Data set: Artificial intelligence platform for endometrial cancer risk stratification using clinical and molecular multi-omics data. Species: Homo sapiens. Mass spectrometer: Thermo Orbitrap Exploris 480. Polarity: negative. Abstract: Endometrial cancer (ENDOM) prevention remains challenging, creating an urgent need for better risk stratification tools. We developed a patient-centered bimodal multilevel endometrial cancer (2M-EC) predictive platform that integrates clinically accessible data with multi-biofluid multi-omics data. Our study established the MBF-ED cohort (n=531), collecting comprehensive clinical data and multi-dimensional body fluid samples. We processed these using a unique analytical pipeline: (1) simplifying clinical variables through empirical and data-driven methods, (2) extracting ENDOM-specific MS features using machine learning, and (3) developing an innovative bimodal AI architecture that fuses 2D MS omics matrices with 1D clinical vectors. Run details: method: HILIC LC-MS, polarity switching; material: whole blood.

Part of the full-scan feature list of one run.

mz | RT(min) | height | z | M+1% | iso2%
366.273 | 3.00 | 1.2e6 | - | - | -
187.007 | 3.00 | 1.2e6 | - | - | -
323.223 | 3.00 | 1.2e6 | - | - | -
512.269 | 3.00 | 1.1e6 | - | - | -
391.145 | 3.00 | 1.0e6 | - | - | -
432.312 | 3.00 | 9.4e5 | - | - | -
506.357 | 3.00 | 9.3e5 | - | - | -
401.343 | 3.00 | 8.7e5 | - | - | -
560.477 | 3.00 | 8.3e5 | - | - | -
944.011 | 3.00 | 8.1e5 | - | - | -
80.917 | 3.00 | 7.3e5 | - | - | -
150.025 | 3.00 | 7.0e5 | - | - | -
477.395 | 3.00 | 6.8e5 | - | - | -
266.922 | 3.00 | 5.9e5 | - | - | -
462.990 | 3.00 | 5.6e5 | - | - | -
478.326 | 3.00 | 5.3e5 | - | - | -
523.364 | 3.00 | 5.3e5 | - | - | -
562.252 | 3.00 | 5.2e5 | - | - | -
614.508 | 3.00 | 5.0e5 | - | - | -
327.254 | 3.00 | 4.8e5 | - | - | -
229.145 | 3.00 | 4.4e5 | - | - | -
946.009 | 3.00 | 4.4e5 | - | - | -
117.056 | 3.01 | 7.2e6 | - | - | -
192.067 | 3.01 | 7.1e6 | 1 | 12 | -
89.024 | 3.01 | 5.9e6 | - | - | -
319.264 | 3.01 | 2.6e6 | 1 | 24 | -
177.023 | 3.01 | 1.3e6 | - | - | -
197.808 | 3.01 | 1.2e6 | - | - | -
152.884 | 3.01 | 8.4e5 | - | - | -
808.526 | 3.01 | 7.2e5 | - | - | -
838.671 | 3.01 | 5.3e5 | 3 | 113 | -
280.622 | 3.02 | 3.0e6 | 2 | 26 | -
195.976 | 3.02 | 1.6e6 | - | - | -
87.973 | 3.02 | 1.6e6 | - | - | -
201.027 | 3.02 | 1.1e6 | - | - | -
144.970 | 3.02 | 8.0e5 | - | - | -
265.217 | 3.02 | 5.6e5 | - | - | -
217.012 | 3.02 | 5.1e5 | - | - | -
498.991 | 3.02 | 5.1e5 | - | - | -
123.949 | 3.02 | 5.1e5 | - | - | -
140.976 | 3.03 | 2.3e6 | - | - | -
115.015 | 3.03 | 1.6e6 | - | - | -
158.021 | 3.03 | 1.2e6 | - | - | -
944.511 | 3.03 | 7.8e5 | 2 | 79 | -
197.973 | 3.04 | 8.6e5 | - | - | -
838.005 | 3.04 | 8.1e5 | 1 | 74 | 57
70.946 | 3.06 | 2.8e6 | - | - | -
142.973 | 3.06 | 2.5e6 | - | - | -
89.970 | 3.06 | 1.2e6 | - | - | -
500.323 | 3.06 | 4.5e5 | - | - | -
399.327 | 3.07 | 2.4e6 | 1 | 30 | -
457.354 | 3.07 | 1.7e6 | - | - | -
404.137 | 3.07 | 5.2e5 | - | - | -
540.264 | 3.08 | 9.7e5 | 1 | 29 | -
72.943 | 3.09 | 1.8e6 | - | - | -
463.308 | 3.11 | 1.5e6 | - | - | -
401.306 | 3.11 | 6.9e5 | - | - | -
507.273 | 3.16 | 7.0e5 | - | - | -
509.289 | 3.18 | 1.1e6 | 1 | 32 | -
383.292 | 3.20 | 7.8e5 | - | - | -
114.031 | 3.21 | 2.6e6 | - | - | -
411.202 | 3.21 | 7.4e5 | - | - | -
97.004 | 3.22 | 2.2e6 | - | - | -
427.358 | 3.22 | 4.8e5 | - | - | -
200.129 | 3.25 | 5.0e5 | - | - | -
457.354 | 3.27 | 1.8e6 | 1 | 31 | -
465.286 | 3.27 | 9.1e5 | 1 | 27 | -
430.296 | 3.28 | 8.7e5 | 1 | 25 | -
216.034 | 3.28 | 4.6e5 | - | - | -
295.228 | 3.29 | 1.3e6 | 1 | 19 | -
345.280 | 3.31 | 1.6e6 | - | - | -
329.190 | 3.32 | 7.7e6 | 1 | 15 | -
92.928 | 3.32 | 6.3e6 | - | - | -
432.312 | 3.32 | 1.5e6 | 1 | 31 | -
164.058 | 3.32 | 1.1e6 | - | - | -
556.297 | 3.32 | 8.4e5 | 1 | 27 | -
201.802 | 3.32 | 7.8e5 | - | - | -
375.327 | 3.32 | 5.4e5 | - | - | -
685.529 | 3.34 | 1.4e6 | 1 | 50 | -
197.808 | 3.35 | 6.6e6 | - | - | -
195.811 | 3.35 | 5.1e6 | - | - | -
199.805 | 3.35 | 3.5e6 | - | - | -
219.855 | 3.35 | 9.5e5 | - | - | -
221.852 | 3.35 | 8.0e5 | - | - | -
943.014 | 3.35 | 4.6e5 | - | - | -
481.281 | 3.36 | 3.8e6 | 1 | 33 | -
356.983 | 3.36 | 5.0e5 | - | - | -
75.009 | 3.38 | 3.8e6 | - | - | -
236.093 | 3.38 | 3.0e6 | - | - | -
483.297 | 3.38 | 1.1e6 | 1 | 31 | -
613.505 | 3.38 | 5.3e5 | 1 | 48 | -
397.223 | 3.39 | 1.9e6 | 1 | 24 | -
164.836 | 3.40 | 6.0e6 | - | - | -
391.144 | 3.40 | 2.7e6 | 1 | 22 | 35
485.385 | 3.40 | 1.7e6 | 1 | 29 | -
315.175 | 3.40 | 6.9e5 | - | - | -
187.098 | 3.40 | 5.2e5 | - | - | -
375.120 | 3.41 | 7.1e5 | - | - | -
177.078 | 3.42 | 4.4e5 | - | - | -
499.363 | 3.42 | 4.4e5 | - | - | -
487.326 | 3.43 | 1.9e6 | 1 | 23 | -
713.560 | 3.43 | 7.9e5 | 1 | 42 | -
288.778 | 3.43 | 6.7e5 | - | - | -
532.340 | 3.43 | 5.5e5 | - | - | -
1081.690 | 3.43 | 4.6e5 | - | - | -
763.551 | 3.43 | 4.5e5 | 1 | 53 | -
75.009 | 3.44 | 4.8e6 | - | - | -
117.019 | 3.44 | 2.5e6 | - | - | -
116.035 | 3.44 | 2.4e6 | - | - | -
119.035 | 3.44 | 1.5e6 | - | - | -
105.019 | 3.44 | 1.2e6 | - | - | -
166.833 | 3.44 | 6.1e5 | - | - | -
219.077 | 3.44 | 5.4e5 | - | - | -
202.108 | 3.45 | 3.3e6 | - | - | -
148.077 | 3.45 | 1.2e6 | - | - | -
945.511 | 3.45 | 6.7e5 | 1 | 53 | -
204.066 | 3.46 | 2.5e6 | - | - | -
427.180 | 3.46 | 2.2e6 | - | - | -
206.082 | 3.46 | 1.8e6 | - | - | -
737.531 | 3.46 | 1.4e6 | 1 | 44 | 41
469.226 | 3.46 | 1.0e6 | - | - | -
685.529 | 3.47 | 5.2e6 | 1 | 46 | -
735.521 | 3.47 | 3.4e6 | 1 | 45 | -
179.144 | 3.47 | 1.4e6 | - | - | -
293.212 | 3.47 | 1.1e6 | - | - | -
361.238 | 3.47 | 1.0e6 | - | - | -
316.167 | 3.47 | 8.7e5 | - | - | -
198.088 | 3.47 | 6.5e5 | - | - | -
287.612 | 3.47 | 5.8e5 | - | - | -
275.104 | 3.49 | 2.5e6 | - | - | -
687.543 | 3.49 | 2.0e6 | 1 | 45 | -
475.327 | 3.49 | 1.8e6 | 1 | 32 | -
106.981 | 3.49 | 1.5e6 | - | - | -
116.072 | 3.49 | 9.7e5 | - | - | -
461.310 | 3.49 | 9.7e5 | - | - | -
142.051 | 3.49 | 8.7e5 | - | - | -
99.926 | 3.49 | 7.3e5 | - | - | -
195.139 | 3.49 | 7.0e5 | - | - | -
243.171 | 3.50 | 7.3e6 | - | - | -
245.093 | 3.50 | 7.0e6 | 1 | 13 | -
288.619 | 3.50 | 4.9e6 | 2 | 25 | -
144.045 | 3.50 | 4.6e6 | - | - | -
79.957 | 3.50 | 4.0e6 | - | - | -
187.088 | 3.50 | 3.5e6 | - | - | -
135.045 | 3.50 | 3.4e6 | - | - | -
349.238 | 3.50 | 3.1e6 | - | - | -
471.243 | 3.50 | 2.8e6 | - | - | -
197.045 | 3.50 | 2.5e6 | - | - | -
140.035 | 3.50 | 2.0e6 | - | - | -
299.223 | 3.50 | 2.0e6 | - | - | -
337.238 | 3.50 | 2.0e6 | - | - | -
351.254 | 3.50 | 1.7e6 | - | - | -
219.124 | 3.50 | 1.2e6 | - | - | -
401.102 | 3.50 | 1.2e6 | - | - | -
337.039 | 3.50 | 1.1e6 | - | - | -
375.254 | 3.50 | 9.7e5 | - | - | -
72.993 | 3.50 | 9.1e5 | - | - | -
493.244 | 3.50 | 8.6e5 | - | - | -
263.140 | 3.50 | 7.8e5 | - | - | -
188.035 | 3.51 | 7.9e6 | - | - | -
328.162 | 3.51 | 7.7e6 | 2 | 42 | -
163.040 | 3.51 | 7.2e6 | - | - | -
261.007 | 3.51 | 7.2e6 | - | - | -
505.350 | 3.51 | 5.7e6 | - | - | -
255.631 | 3.51 | 5.0e6 | 2 | 27 | -
134.061 | 3.51 | 4.7e6 | - | - | -
245.012 | 3.51 | 4.1e6 | - | - | -
153.002 | 3.51 | 2.9e6 | - | - | -
157.062 | 3.51 | 2.8e6 | - | - | -
477.322 | 3.51 | 2.7e6 | 1 | 34 | -
333.207 | 3.51 | 2.5e6 | - | - | -
193.062 | 3.51 | 2.4e6 | - | - | -
258.992 | 3.51 | 2.3e6 | - | - | -
455.338 | 3.51 | 2.3e6 | 1 | 26 | -
323.223 | 3.51 | 2.3e6 | - | - | -
297.207 | 3.51 | 2.1e6 | - | - | -
153.067 | 3.51 | 2.1e6 | - | - | -
265.107 | 3.51 | 2.0e6 | - | - | -
307.191 | 3.51 | 2.0e6 | - | - | -
497.348 | 3.51 | 1.9e6 | - | - | -
265.217 | 3.51 | 1.8e6 | - | - | -
130.051 | 3.51 | 1.8e6 | - | - | -
121.029 | 3.51 | 1.8e6 | - | - | -
508.378 | 3.51 | 1.7e6 | - | - | -
111.009 | 3.51 | 1.7e6 | - | - | -
335.223 | 3.51 | 1.7e6 | - | - | -
310.116 | 3.51 | 1.6e6 | - | - | -
451.306 | 3.51 | 1.6e6 | - | - | -
367.158 | 3.51 | 1.4e6 | - | - | -
80.965 | 3.51 | 1.4e6 | - | - | -
417.337 | 3.51 | 1.4e6 | - | - | -
411.312 | 3.51 | 1.3e6 | - | - | -
347.223 | 3.51 | 1.2e6 | - | - | -
657.497 | 3.51 | 1.2e6 | - | - | -
325.238 | 3.51 | 1.2e6 | - | - | -
240.028 | 3.51 | 1.1e6 | - | - | -
445.281 | 3.51 | 1.0e6 | - | - | -
236.105 | 3.51 | 9.7e5 | - | - | -
155.046 | 3.51 | 9.7e5 | - | - | -
248.023 | 3.51 | 9.2e5 | - | - | -
389.306 | 3.51 | 9.0e5 | - | - | -
581.442 | 3.51 | 9.0e5 | - | - | -
389.269 | 3.51 | 8.9e5 | - | - | -
221.155 | 3.51 | 8.8e5 | - | - | -
367.249 | 3.51 | 8.8e5 | - | - | -
379.249 | 3.51 | 8.7e5 | - | - | -
381.265 | 3.51 | 8.6e5 | - | - | -
417.265 | 3.51 | 8.1e5 | - | - | -
469.317 | 3.51 | 7.8e5 | - | - | -
265.145 | 3.51 | 7.8e5 | - | - | -
366.273 | 3.51 | 7.7e5 | - | - | -
208.048 | 3.51 | 7.5e5 | - | - | -
523.437 | 3.51 | 7.5e5 | - | - | -
423.275 | 3.51 | 7.2e5 | - | - | -
560.476 | 3.51 | 7.1e5 | - | - | -
295.191 | 3.51 | 6.6e5 | - | - | -
359.222 | 3.51 | 6.4e5 | - | - | -
383.281 | 3.51 | 6.3e5 | - | - | -
532.367 | 3.51 | 5.9e5 | - | - | -
479.338 | 3.52 | 8.1e6 | 1 | 43 | -
453.322 | 3.52 | 7.1e6 | 1 | 27 | -
483.369 | 3.52 | 6.6e6 | 1 | 33 | -
445.332 | 3.52 | 6.5e6 | 1 | 30 | -
507.367 | 3.52 | 6.4e6 | 1 | 29 | -
446.291 | 3.52 | 5.4e6 | - | - | -
467.374 | 3.52 | 5.3e6 | 1 | 30 | -
557.300 | 3.52 | 4.4e6 | - | - | -
551.395 | 3.52 | 4.1e6 | 1 | 31 | -
553.411 | 3.52 | 4.0e6 | 1 | 36 | -
331.176 | 3.52 | 3.6e6 | - | - | -
459.295 | 3.52 | 3.6e6 | - | - | -
407.280 | 3.52 | 3.6e6 | 1 | 27 | -
635.380 | 3.52 | 3.4e6 | 1 | 39 | -
575.467 | 3.52 | 3.4e6 | 1 | 38 | -
113.024 | 3.52 | 3.3e6 | - | - | -
128.035 | 3.52 | 3.0e6 | - | - | -
391.285 | 3.52 | 3.0e6 | 1 | 24 | -
491.374 | 3.52 | 2.9e6 | 1 | 44 | -
437.327 | 3.52 | 2.9e6 | 1 | 30 | -
327.021 | 3.52 | 2.7e6 | - | - | -
493.390 | 3.52 | 2.5e6 | 1 | 39 | -
473.311 | 3.52 | 2.3e6 | - | - | -
195.033 | 3.52 | 2.2e6 | - | - | -
74.025 | 3.52 | 2.1e6 | - | - | -
549.379 | 3.52 | 2.1e6 | 1 | 39 | -
544.317 | 3.52 | 2.1e6 | - | - | -
405.264 | 3.52 | 1.9e6 | - | - | -
525.380 | 3.52 | 1.9e6 | - | - | -
534.357 | 3.52 | 1.9e6 | - | - | -
327.233 | 3.52 | 1.9e6 | - | - | -
261.128 | 3.52 | 1.8e6 | - | - | -
473.364 | 3.52 | 1.7e6 | - | - | -
523.364 | 3.52 | 1.7e6 | - | - | -
609.473 | 3.52 | 1.7e6 | - | - | -
565.447 | 3.52 | 1.6e6 | - | - | -
457.353 | 3.52 | 1.6e6 | - | - | -
124.007 | 3.52 | 1.6e6 | - | - | -
361.275 | 3.52 | 1.6e6 | - | - | -
569.477 | 3.52 | 1.5e6 | - | - | -
659.513 | 3.52 | 1.5e6 | - | - | -
421.332 | 3.52 | 1.4e6 | - | - | -
409.296 | 3.52 | 1.4e6 | - | - | -
419.316 | 3.52 | 1.4e6 | - | - | -
363.254 | 3.52 | 1.4e6 | - | - | -
549.452 | 3.52 | 1.3e6 | - | - | -
547.436 | 3.52 | 1.3e6 | - | - | -
469.353 | 3.52 | 1.3e6 | - | - | -
357.265 | 3.52 | 1.3e6 | - | - | -
85.029 | 3.52 | 1.3e6 | - | - | -
423.348 | 3.52 | 1.2e6 | - | - | -
588.261 | 3.52 | 1.2e6 | - | - | -
521.348 | 3.52 | 1.2e6 | - | - | -
503.410 | 3.52 | 1.2e6 | - | - | -
242.044 | 3.52 | 1.1e6 | - | - | -
561.415 | 3.52 | 1.0e6 | - | - | -
425.290 | 3.52 | 9.2e5 | - | - | -
381.251 | 3.52 | 9.0e5 | - | - | -
447.239 | 3.52 | 8.8e5 | - | - | -
325.202 | 3.52 | 8.3e5 | - | - | -
112.999 | 3.52 | 8.0e5 | - | - | -
131.035 | 3.52 | 7.6e5 | - | - | -
122.976 | 3.52 | 7.4e5 | - | - | -
590.258 | 3.52 | 7.3e5 | - | - | -
423.311 | 3.52 | 6.8e5 | - | - | -
169.062 | 3.52 | 6.4e5 | - | - | -
495.368 | 3.52 | 5.9e5 | - | - | -
299.186 | 3.52 | 5.5e5 | - | - | -
327.181 | 3.53 | 7.1e6 | 1 | 20 | -
436.283 | 3.53 | 6.1e6 | - | - | -
514.284 | 3.53 | 6.0e6 | 1 | 34 | -
463.343 | 3.53 | 5.9e6 | 1 | 31 | -
595.494 | 3.53 | 5.4e6 | 1 | 46 | -
303.233 | 3.53 | 5.1e6 | - | - | -
465.359 | 3.53 | 4.8e6 | 1 | 26 | -
591.462 | 3.53 | 4.4e6 | 1 | 48 | -
273.007 | 3.53 | 4.0e6 | - | - | -
517.390 | 3.53 | 3.9e6 | 1 | 44 | -
573.452 | 3.53 | 3.7e6 | 1 | 37 | -
447.348 | 3.53 | 3.6e6 | 1 | 40 | -
188.093 | 3.53 | 3.6e6 | - | - | -
514.307 | 3.53 | 3.5e6 | - | - | -
519.405 | 3.53 | 3.5e6 | 1 | 33 | -
557.458 | 3.53 | 3.4e6 | 1 | 40 | -
129.019 | 3.53 | 3.4e6 | - | - | -
433.280 | 3.53 | 3.4e6 | - | - | -
439.343 | 3.53 | 3.2e6 | 1 | 37 | -
197.068 | 3.53 | 3.1e6 | - | - | -
132.900 | 3.53 | 2.7e6 | - | - | -
447.295 | 3.53 | 2.6e6 | - | - | -
449.364 | 3.53 | 2.4e6 | - | - | -
309.171 | 3.53 | 2.1e6 | - | - | -
521.421 | 3.53 | 2.1e6 | 1 | 36 | -
293.176 | 3.53 | 2.1e6 | - | - | -
461.329 | 3.53 | 2.1e6 | - | - | -
279.039 | 3.53 | 2.0e6 | - | - | -
490.330 | 3.53 | 2.0e6 | - | - | -
501.395 | 3.53 | 1.8e6 | - | - | -
577.483 | 3.53 | 1.7e6 | - | - | -
227.044 | 3.53 | 1.7e6 | - | - | -
1073.631 | 3.53 | 1.7e6 | - | - | -
532.341 | 3.53 | 1.6e6 | 1 | 54 | -
71.014 | 3.53 | 1.6e6 | - | - | -
567.462 | 3.53 | 1.5e6 | - | - | -
115.004 | 3.53 | 1.5e6 | - | - | -
527.394 | 3.53 | 1.5e6 | - | - | -
425.363 | 3.53 | 1.4e6 | - | - | -
158.939 | 3.53 | 1.4e6 | - | - | -
365.125 | 3.53 | 1.4e6 | - | - | -
607.457 | 3.53 | 1.4e6 | - | - | -
133.051 | 3.53 | 1.3e6 | - | - | -
141.980 | 3.53 | 1.3e6 | - | - | -
475.379 | 3.53 | 1.3e6 | - | - | -
555.424 | 3.53 | 1.2e6 | - | - | -
297.243 | 3.53 | 1.2e6 | - | - | -
174.041 | 3.53 | 1.1e6 | - | - | -
295.228 | 3.53 | 1.1e6 | - | - | -
243.062 | 3.53 | 1.1e6 | - | - | -
296.100 | 3.53 | 1.1e6 | - | - | -
485.311 | 3.53 | 1.0e6 | - | - | -
443.316 | 3.53 | 9.8e5 | - | - | -
433.332 | 3.53 | 9.5e5 | - | - | -
495.406 | 3.53 | 9.4e5 | - | - | -
604.234 | 3.53 | 9.1e5 | - | - | -
435.348 | 3.53 | 9.1e5 | - | - | -
130.087 | 3.53 | 9.0e5 | - | - | -
451.342 | 3.53 | 8.9e5 | - | - | -
417.301 | 3.53 | 8.7e5 | - | - | -
281.036 | 3.53 | 8.2e5 | - | - | -
506.361 | 3.53 | 7.9e5 | - | - | -
88.004 | 3.53 | 7.6e5 | - | - | -
393.301 | 3.53 | 7.5e5 | - | - | -
425.327 | 3.53 | 7.2e5 | - | - | -
208.065 | 3.54 | 7.7e6 | - | - | -
98.025 | 3.54 | 5.2e6 | - | - | -
135.895 | 3.54 | 4.8e6 | - | - | -
1053.661 | 3.54 | 4.6e6 | 1 | 64 | 44
116.928 | 3.54 | 3.9e6 | - | - | -
180.034 | 3.54 | 2.6e6 | - | - | -
172.098 | 3.54 | 2.6e6 | - | - | -
112.986 | 3.54 | 2.1e6 | - | - | -
215.033 | 3.54 | 2.1e6 | - | - | -
164.072 | 3.54 | 1.9e6 | - | - | -
137.892 | 3.54 | 1.8e6 | - | - | -
589.447 | 3.54 | 1.7e6 | - | - | -
559.472 | 3.54 | 1.5e6 | - | - | -
1081.692 | 3.54 | 1.4e6 | - | - | -
545.421 | 3.54 | 1.3e6 | - | - | -
550.411 | 3.54 | 1.2e6 | - | - | -
221.093 | 3.54 | 1.2e6 | - | - | -
185.118 | 3.54 | 1.2e6 | - | - | -
326.197 | 3.54 | 9.5e5 | - | - | -
515.374 | 3.54 | 8.7e5 | - | - | -
493.316 | 3.54 | 8.2e5 | - | - | -
308.186 | 3.54 | 7.2e5 | - | - | -
885.549 | 3.55 | 4.9e6 | 1 | 59 | -
580.319 | 3.55 | 2.5e6 | 1 | 53 | -
1079.673 | 3.55 | 2.2e6 | 1 | 50 | -
883.533 | 3.55 | 1.8e6 | 1 | 51 | -
1077.656 | 3.55 | 1.8e6 | 1 | 51 | -
153.869 | 3.55 | 1.4e6 | - | - | -
120.078 | 3.55 | 6.5e5 | - | - | -
1051.641 | 3.56 | 3.3e6 | 1 | 60 | -
329.160 | 3.56 | 1.8e6 | - | - | -
538.352 | 3.56 | 1.8e6 | - | - | -
1075.639 | 3.56 | 1.4e6 | - | - | -
354.240 | 3.56 | 1.3e6 | - | - | -
259.076 | 3.56 | 1.1e6 | - | - | -
307.072 | 3.56 | 1.1e6 | - | - | -
190.054 | 3.58 | 5.0e6 | - | - | -
1049.626 | 3.58 | 4.7e6 | 1 | 51 | -
546.315 | 3.58 | 9.2e5 | - | - | -
881.518 | 3.58 | 9.2e5 | - | - | -
171.103 | 3.58 | 8.0e5 | - | - | -
635.316 | 3.58 | 7.8e5 | - | - | -
1025.633 | 3.60 | 7.8e6 | 1 | 59 | 47
602.302 | 3.60 | 4.3e6 | - | - | -
857.517 | 3.60 | 3.1e6 | 1 | 46 | -
534.356 | 3.60 | 2.4e6 | 1 | 57 | -
604.299 | 3.60 | 1.4e6 | - | - | -
286.210 | 3.60 | 8.7e5 | - | - | -
